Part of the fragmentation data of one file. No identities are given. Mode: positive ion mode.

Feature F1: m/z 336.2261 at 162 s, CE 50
55.0543 2
62.0601 3
67.0543 1
74.0601 2
81.0698 1
82.0652 7
83.0491 1
99.0917 2
100.0757 10
110.0601 6
110.0965 7
117.1022 4
120.0808 1
126.0914 6
136.0757 2
143.1178 1
144.1018 2
153.1022 12
154.0862 100
155.0896 7
157.1153 2
170.1230 2
171.1127 7
172.0968 6
176.0157 2
184.1206 6
196.1444 13
197.1285 20
198.1320 2
214.1549 3
215.1389 3
227.1391 2
240.1706 3
270.1813 2
312.2395 2
313.2235 2

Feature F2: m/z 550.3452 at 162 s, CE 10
385.2446 1
550.3449 100

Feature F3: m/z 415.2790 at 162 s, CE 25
89.0597 1
133.0858 1
154.0862 12
171.1128 2
172.0968 31
173.1001 2
189.1233 3
196.1444 1
197.1285 6
214.1551 2
215.1390 29
216.1426 2
232.1655 8
271.0964 1
290.6943 4
299.6996 10
300.2014 2
312.2156 4
312.7088 1
321.2207 29
321.7223 8
322.2237 1
329.7338 3
330.2354 1
367.2335 1
384.7524 5
385.2469 2
397.2681 2
397.7610 1
402.2714 1
406.2736 14
406.7661 17
407.2673 6
407.7689 1
410.2759 1
415.2789 100

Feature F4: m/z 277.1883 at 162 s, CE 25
62.0602 5
99.0679 3
110.0965 2
111.0441 2
121.0908 4
144.1019 2
153.1023 2
154.0863 100
155.0896 8
166.1250 19
171.1128 9
172.0969 69
173.1003 6
182.1197 5
184.1207 42
189.1235 3
193.1260 6
194.1322 3
196.1445 21
197.1286 23
198.1322 2
200.1357 3
206.1435 5
208.8147 2
214.1551 18
214.8173 4
215.1391 13
227.1626 11
228.8304 2
232.1656 2
236.1781 3
239.1867 8
240.1709 2
257.1079 3
257.1973 17
269.1734 14

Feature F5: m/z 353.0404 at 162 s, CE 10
166.0866 1
216.9227 1
220.9981 100
222.0023 3
227.1277 1
233.0108 3
239.0087 91
240.0126 3
247.0137 1
257.0194 1
281.0193 1
292.9951 1
307.0341 5
311.0311 1
325.0451 2
329.1778 1
335.1160 3
353.0400 40

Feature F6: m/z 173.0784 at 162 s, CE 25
51.9400 1
55.0543 1
56.9649 2
57.0699 1
67.0542 1
70.0651 1
72.0808 1
72.9372 1
82.0651 1
83.0492 1
84.0444 1
84.0808 1
90.9033 2
90.9477 1
92.9666 1
108.9139 1
112.0757 1
113.9635 1
117.0699 1
126.0914 3
126.1277 3
126.9719 1
128.1069 1
131.0855 2
131.9297 2
131.9508 1
131.9742 1
145.1011 1
146.0599 1
149.9404 3
149.9613 2
154.0862 3
173.0784 100

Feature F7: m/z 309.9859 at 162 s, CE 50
55.0530 23
55.9331 14
56.0482 14
56.9636 100
57.0687 18
58.0638 11
67.0531 16
69.0687 15
70.0640 19
72.0433 37
72.0796 17
80.9468 40
81.0688 14
84.9586 81
90.9466 12
95.0592 11
97.0750 29
102.9693 25
110.0703 38
113.9627 24
120.9799 16
123.9809 39
131.9733 19
134.9956 15
150.0065 12
161.0124 18
167.9709 14
176.9376 17
182.9583 15
192.9101 24
197.0758 24
210.9209 18
215.0864 19
218.9043 25
219.9043 49
263.9046 14

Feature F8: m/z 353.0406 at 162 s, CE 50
55.0543 3
56.9648 14
62.9817 2
67.0543 5
69.0699 3
70.0651 6
72.0808 20
79.0541 1
81.0699 5
84.0806 1
84.9597 46
90.0913 5
93.0697 1
95.0855 3
98.9753 2
102.9702 13
116.9858 1
117.9873 2
120.0807 5
120.9808 8
132.9581 3
134.9963 2
137.0456 2
138.9912 1
146.9963 2
150.9688 2
177.0080 2
178.0538 2
193.0032 76
194.0093 2
195.0188 2
211.0137 100
212.0183 3
220.9981 15
229.0242 9
239.0086 14

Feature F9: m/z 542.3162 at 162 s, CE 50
80.9453 1
138.0515 1
154.0847 1
211.1042 1
237.1198 4
243.0309 1
266.1465 8
280.1623 2
297.1889 2
323.0189 1
328.1836 13
329.1865 1
371.2257 10
372.2286 1
450.2684 1
468.2789 13
469.2820 2
482.2947 1
499.2729 1
524.3055 12
525.3092 2
542.3159 100

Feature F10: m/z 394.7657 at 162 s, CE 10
104.1070 2
215.1391 1
394.7657 100

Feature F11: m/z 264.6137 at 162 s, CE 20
84.0444 7
95.0855 2
102.0549 15
110.0712 16
130.0498 8
130.0650 3
132.0807 23
133.0840 2
135.1167 2
144.0808 3
144.9808 7
148.0604 15
158.9965 12
159.0917 21
160.0951 2
162.9913 4
167.0927 8
169.0782 3
170.0600 100
171.0634 10
177.0070 4
178.0612 9
195.0877 44
196.0916 3
205.0020 6
205.0720 3
213.0983 3
222.0439 10
222.1032 3
227.0816 3
235.0951 2
240.0543 4
247.0950 4
247.2422 4
250.0932 2
256.1005 36

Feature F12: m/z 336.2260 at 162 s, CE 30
62.0601 6
100.0757 4
110.0964 5
117.1022 4
153.1021 4
154.0862 100
155.0895 7
170.1230 2
171.1127 9
172.0968 27
176.0157 4
184.1205 7
196.1444 5
197.1284 28
214.1549 5
215.1390 36
216.1424 3
233.1627 18
242.1681 65
255.1759 3
264.1807 5
269.1733 5
270.1816 3
273.1957 2
287.2080 3
297.1862 3
305.6996 4
312.2393 4
313.2231 3
318.2155 4
318.7067 7
327.2207 11
327.7118 14
328.2133 4
330.2502 3
336.2256 5

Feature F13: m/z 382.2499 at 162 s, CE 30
92.0706 3
118.0862 26
135.1128 19
154.0862 100
155.0895 7
166.1073 5
171.1128 16
172.0968 35
189.1234 6
196.1445 8
197.1285 42
198.1321 4
203.1391 5
214.1551 8
215.1390 6
232.1654 3
243.1616 9
245.1497 4
270.1813 16
288.1917 61
288.6934 6
289.1952 5
293.0782 6
305.2183 4
306.1921 6
309.7123 6
314.2073 5
324.1917 7
331.2337 12
342.2024 30
343.2061 5
351.7232 4
367.2337 4
373.2451 4
379.2552 15
382.2500 7

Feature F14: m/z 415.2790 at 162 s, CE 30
154.0862 78
155.0895 5
171.1127 9
172.0967 100
173.1001 7
189.1234 6
196.1444 8
197.1284 34
214.1550 12
215.1389 77
216.1425 6
232.1655 17
257.1971 4
271.0963 3
281.6892 4
290.6944 18
291.1964 3
299.6996 19
300.2013 5
312.2154 12
312.7074 4
321.2206 43
321.7221 12
329.7339 4
367.2340 5
375.7472 4
384.7525 6
385.2443 7
397.2688 3
402.2711 3
406.2735 11
406.7659 15
407.2668 6
409.2918 7
410.2746 7
415.2790 39

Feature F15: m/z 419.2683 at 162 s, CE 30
118.0861 6
149.0233 8
154.0862 100
155.0896 6
166.1073 80
171.1127 25
172.0967 84
173.1001 6
192.1229 9
196.1445 8
197.1284 53
198.1318 4
214.1550 14
215.1388 8
232.1655 12
240.1572 16
243.1615 8
245.1494 4
263.1599 4
270.1812 11
288.1918 33
303.6890 6
305.2180 6
306.1914 10
325.2100 34
325.7117 11
327.7128 14
336.7177 7
342.2017 6
362.2283 27
367.2338 11
385.2442 33
386.2475 4
388.7414 11
410.2626 8
419.2680 13

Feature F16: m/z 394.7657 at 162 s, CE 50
56.0495 1
58.0652 1
62.0601 2
82.0652 4
86.0964 2
99.0916 1
100.0758 10
104.1071 10
110.0601 4
110.0965 7
117.1023 3
118.0863 12
120.0808 3
126.0913 5
136.0757 2
143.1178 6
144.1019 2
146.9817 2
153.1022 5
154.0862 100
155.0896 7
160.1444 2
171.1128 5
172.0969 6
184.1205 6
196.1445 13
197.1285 25
198.1320 2
214.1548 4
215.1389 5
245.1496 1
270.1810 2
288.1919 1
313.2235 2
335.0501 3
367.2341 4

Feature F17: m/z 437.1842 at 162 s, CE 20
210.0491 1
225.0968 1
399.1697 5
399.8369 1
421.5047 2
421.8387 1
425.5058 1
425.8370 1
427.1803 5
427.5153 3
427.8483 1
431.1803 3
431.5086 25
431.8427 14
432.1763 6
432.5092 2
437.1839 100

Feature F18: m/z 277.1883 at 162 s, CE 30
62.0601 4
82.0652 2
99.0680 6
101.0598 2
110.0601 2
110.0965 4
111.0441 2
121.0908 4
126.0914 3
144.1019 2
153.1023 5
154.0863 100
155.0896 8
166.1251 9
171.1128 10
172.0969 44
173.1003 3
175.1156 2
182.1198 3
184.1207 25
193.1261 1
196.1446 24
197.1286 28
198.1321 3
205.1500 2
206.1435 6
213.1713 2
214.1551 13
215.1392 8
227.1627 10
232.1659 1
239.1868 9
240.1710 2
257.1080 2
257.1974 11
269.1734 4

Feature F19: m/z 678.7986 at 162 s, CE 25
200.0792 31
217.0820 28
245.0767 46
617.7784 18
618.0311 30
618.5339 23
646.2849 17
652.2834 16
657.0392 16
659.0389 38
662.3824 40
662.8846 24
663.0421 16
663.2899 37
663.5408 44
663.7895 26
664.0426 17
666.7928 19
667.0433 27
667.5444 18
667.7950 57
668.0487 53
668.2961 54
668.5439 27
669.7921 20
670.0427 53
670.2961 26
670.5436 28
670.7957 17
674.0436 18
674.2947 72
674.5457 100
674.7971 81
675.0479 78
675.2979 49
678.7990 95

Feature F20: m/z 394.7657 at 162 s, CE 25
104.1071 33
105.1103 1
118.0863 5
120.0808 1
154.0863 32
155.0896 2
171.1129 2
172.0968 13
197.1284 13
198.1323 1
215.1390 56
216.1427 4
300.7074 24
301.2092 7
305.2183 2
313.2235 3
322.2290 1
331.2335 8
331.7354 1
333.9912 1
335.0502 24
335.7338 1
336.0534 2
336.2261 5
348.2102 2
349.2335 4
349.7351 1
352.0008 1
364.2390 5
364.7405 2
367.2339 3
385.2462 2
385.7605 23
386.2614 9
386.7611 2
394.7654 100

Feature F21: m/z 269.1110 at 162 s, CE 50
51.9398 8
55.0177 5
55.0542 10
55.9344 13
56.0494 5
56.9648 100
57.0697 7
62.9816 6
67.0541 7
69.0697 7
70.0652 11
72.0807 5
72.9369 4
77.0415 4
79.0541 5
80.9477 7
81.0333 4
81.0697 7
84.0806 6
84.9597 30
90.9476 7
91.0543 9
102.9701 7
103.0540 4
116.9857 5
118.0650 15
120.0807 11
130.0650 4
134.9961 6
137.0457 54
146.9960 4
161.0119 5
168.9955 5
173.0119 7
177.0071 4
178.0061 8

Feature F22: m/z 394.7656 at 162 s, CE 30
86.0966 3
100.0757 4
104.1070 34
110.0965 3
118.0863 17
120.0810 2
143.1178 6
154.0862 100
155.0895 8
171.1129 4
172.0969 16
173.1288 2
191.1390 2
196.1445 6
197.1284 32
198.1320 2
214.1552 4
215.1390 55
216.1427 4
237.1760 2
270.1812 2
300.7075 26
301.2091 7
305.2185 5
313.2235 6
331.2336 6
335.0502 32
336.0538 3
336.2262 3
340.2285 3
349.2331 4
367.2336 11
368.2364 2
385.7609 10
386.2615 4
394.7656 15

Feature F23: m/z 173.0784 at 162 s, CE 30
51.9400 7
55.0542 6
56.0495 3
56.9649 14
67.0542 4
70.0652 9
72.0807 3
72.9371 4
82.0651 5
84.0444 3
84.0807 6
90.9034 17
90.9477 7
91.0542 4
100.0757 3
105.0697 3
108.9137 4
110.0598 3
112.0756 6
117.0697 7
122.0194 4
126.0914 14
126.1277 8
129.0697 3
131.0855 12
131.9296 6
131.9506 3
131.9741 5
144.0805 4
145.0760 3
145.1012 7
146.0598 6
149.9402 11
149.9613 8
154.0863 10
173.0784 100

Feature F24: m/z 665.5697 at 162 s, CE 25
88.0376 4
181.0593 5
199.0699 6
210.0486 3
217.0805 48
218.0841 4
245.0755 78
246.0792 7
316.1128 15
373.1343 5
540.3003 3
586.7925 7
587.0431 8
587.2937 5
600.0490 3
604.5518 25
604.8024 33
605.0529 22
605.3038 11
605.5551 4
629.0011 6
629.3358 5
632.3096 5
632.5600 6
632.8112 3
636.8119 3
637.0630 4
637.3131 3
656.5646 3
656.8137 7
657.0642 5
661.0667 13
661.3169 19
661.5675 13
661.8171 8
665.5693 100

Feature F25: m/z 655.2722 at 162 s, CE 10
80.9451 1
210.0475 1
655.2718 100

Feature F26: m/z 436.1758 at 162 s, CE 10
271.0962 6
436.1754 100

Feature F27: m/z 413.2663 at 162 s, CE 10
148.3799 1
413.2660 100

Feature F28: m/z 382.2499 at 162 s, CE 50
81.0700 2
82.0652 4
95.0856 1
100.0758 2
110.0601 4
110.0965 9
118.0863 14
126.0914 5
135.1125 3
136.0757 2
143.0813 1
144.1019 1
153.1023 5
154.0863 100
155.0896 7
171.1127 6
172.0968 5
184.1205 2
196.1446 7
197.1285 30
198.1321 3
214.1551 2
215.1391 3
227.1390 2
245.1496 2
270.1812 4
288.1919 2

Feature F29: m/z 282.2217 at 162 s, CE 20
89.0595 3
133.0857 2
176.9690 1
210.1277 1
231.8995 1
259.8945 1
282.2216 100

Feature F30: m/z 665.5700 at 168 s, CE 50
60.0420 6
70.0628 32
83.0580 4
84.0421 29
84.0785 7
88.0370 19
98.0214 5
102.0527 37
110.0691 100
111.0724 5
112.0847 8
127.0480 5
129.0637 4
129.1001 11
145.0587 4
154.0478 6
157.0587 7
171.0744 5
172.0584 6
181.0588 31
183.0744 5
189.0851 5
195.0857 5
199.0695 16
215.1373 12
217.0801 62
218.0836 5
225.0963 8
239.1122 7
245.0751 25
253.0916 10
256.0911 5
267.1072 5
306.1183 5
324.1289 4
407.1662 5

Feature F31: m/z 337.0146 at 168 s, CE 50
55.0533 4
56.9639 23
58.0642 3
62.9808 3
67.0533 4
70.0643 5
72.0799 4
80.9470 7
81.0690 4
84.9589 8
95.0846 3
98.9745 4
116.9656 4
116.9852 6
127.9815 4
129.9972 5
134.9958 5
141.9972 9
144.0127 3
146.9958 3
156.0129 16
167.0289 5
169.0445 5
170.0286 8
183.0240 4
185.0395 8
187.0551 3
196.0796 4
197.0759 100
198.0772 4
214.0902 3
215.0865 79
216.0881 4
218.9043 11
223.0554 3
241.0660 4

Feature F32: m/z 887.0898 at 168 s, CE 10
887.0893 76
887.4234 100

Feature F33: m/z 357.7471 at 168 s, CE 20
62.0600 1
154.0862 9
164.9203 1
171.1126 1
172.0968 13
173.1000 1
197.1285 3
215.1389 14
216.1425 1
244.1404 3
247.2420 2
264.1909 9
265.2525 3
294.2155 1
327.2207 11
327.7226 3
329.2296 2
339.2896 1
340.2284 1
348.7419 27
349.2419 10
357.7471 100

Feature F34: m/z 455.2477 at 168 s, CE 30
154.0862 1
172.0969 1
327.2002 6
455.2474 100

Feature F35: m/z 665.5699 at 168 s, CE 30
88.0370 9
102.0527 6
110.0689 4
181.0588 17
199.0694 13
217.0800 84
218.0839 7
245.0750 100
246.0784 9
286.1018 3
316.1123 13
373.1337 4
540.3001 3
572.7877 5
586.7919 7
587.0431 9
587.2944 5
600.0488 4
600.2997 5
600.5501 3
604.5515 14
604.8020 16
605.0527 10
605.3034 6
629.0012 15
629.3350 13
629.6692 7
630.0028 3
632.3093 5
632.5601 6
632.8115 6
656.8137 3
657.0637 3
662.3842 5
662.8846 3
665.5687 5

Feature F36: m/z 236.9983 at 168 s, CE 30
55.0543 4
55.9345 7
56.9649 10
57.0700 5
62.9818 29
67.0543 3
69.0700 6
72.0808 3
81.0699 6
83.0856 4
84.0444 6
84.9598 8
93.0699 3
95.0856 5
103.0131 40
105.0699 3
114.9715 3
120.0807 5
121.1011 3
126.0219 4
131.0079 5
132.9872 100
146.0599 4
147.0028 8
149.0120 3
156.9871 6
169.9328 12
172.9522 4
176.0156 8
190.1590 3
190.9627 3
190.9929 3
194.9882 5
203.9384 3
213.9228 6
236.9982 4

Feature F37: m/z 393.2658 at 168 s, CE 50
82.0651 3
108.0806 1
110.0600 4
110.0965 6
126.0913 5
136.0756 3
149.0232 2
153.1022 17
154.0862 100
155.0895 7
171.1128 18
172.0968 15
184.1206 5
195.1604 2
196.1444 29
197.1284 20
197.1476 3
198.1318 2
213.1712 2
214.1550 6
239.1865 3
240.1709 1
256.2134 1
257.1974 2
384.2605 1

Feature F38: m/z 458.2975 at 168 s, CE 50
56.0495 2
82.0652 2
100.0757 18
110.0601 2
110.0965 6
117.1022 1
118.0863 4
126.0913 3
136.0757 2
144.1019 1
153.1023 7
154.0863 100
155.0895 5
171.1128 10
172.0968 5
196.1445 14
197.1285 17
198.1321 1
214.1551 3
215.1391 2
227.1392 2

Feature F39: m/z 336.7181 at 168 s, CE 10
215.1391 1
336.7184 100

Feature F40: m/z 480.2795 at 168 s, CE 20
215.1389 1
440.7892 1
480.2792 100

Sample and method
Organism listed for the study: Homo sapiens
Study: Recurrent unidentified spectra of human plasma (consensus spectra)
